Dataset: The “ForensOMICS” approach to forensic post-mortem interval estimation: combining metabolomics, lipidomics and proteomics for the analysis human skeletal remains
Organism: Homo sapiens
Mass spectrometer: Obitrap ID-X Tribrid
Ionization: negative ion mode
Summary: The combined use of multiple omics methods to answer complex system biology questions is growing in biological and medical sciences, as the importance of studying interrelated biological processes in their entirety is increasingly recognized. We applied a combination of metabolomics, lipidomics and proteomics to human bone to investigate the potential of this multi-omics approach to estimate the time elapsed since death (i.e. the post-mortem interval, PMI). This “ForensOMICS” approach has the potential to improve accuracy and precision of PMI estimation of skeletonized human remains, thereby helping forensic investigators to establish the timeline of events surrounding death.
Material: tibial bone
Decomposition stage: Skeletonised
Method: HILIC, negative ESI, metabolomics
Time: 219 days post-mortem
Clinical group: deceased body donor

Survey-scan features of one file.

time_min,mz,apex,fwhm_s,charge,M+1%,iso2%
6.78,593.489,8.4e4,6,1,30,-
6.78,699.590,5.5e4,22,-,-,-
6.78,962.693,5.3e4,5,-,-,-
6.78,677.488,5.0e4,6,-,-,-
6.78,745.481,3.0e4,6,-,-,-
6.78,708.613,3.0e4,6,1,57,-
6.79,828.573,5.5e4,7,-,-,-
6.79,900.729,3.8e4,10,-,-,-
6.80,601.477,8.3e4,6,-,-,-
6.80,668.506,8.1e4,6,1,42,-
6.80,573.482,4.0e4,3,-,-,-
6.80,779.674,3.5e4,3,-,-,-
6.80,674.481,3.3e4,21,-,-,-
6.80,538.481,2.8e4,5,-,-,-
6.81,787.546,1.4e5,5,1,49,16
6.81,734.532,6.5e4,6,1,46,34
6.81,684.501,5.6e4,7,1,38,-
6.81,812.547,5.5e4,6,1,45,-
6.81,521.491,4.7e4,6,1,38,-
6.81,570.507,4.5e4,6,-,-,-
6.81,698.464,4.5e4,4,1,56,-
6.81,546.464,4.4e4,4,1,50,-
6.81,652.475,4.1e4,4,-,-,-
6.81,701.521,3.1e4,6,-,-,-
6.81,655.525,2.9e4,5,-,-,-
6.82,817.566,1.0e5,5,1,47,-
6.82,633.503,1.0e5,6,1,42,-
6.82,730.491,5.0e4,6,1,48,-
6.82,725.605,5.0e4,10,-,-,-
6.82,639.529,3.6e4,6,-,-,-
6.82,808.622,3.5e4,9,-,-,-
6.83,545.492,4.1e4,25,-,-,-
6.84,927.578,9.8e4,6,1,54,-
6.84,885.553,4.5e4,6,-,-,-
6.84,790.557,4.0e4,6,-,-,-
6.85,646.479,1.0e5,6,1,42,44
6.85,807.621,8.7e4,8,-,-,-
6.85,673.479,8.1e4,14,-,-,-
6.85,863.562,3.8e4,7,1,54,-
6.85,1141.567,3.7e4,8,-,-,-
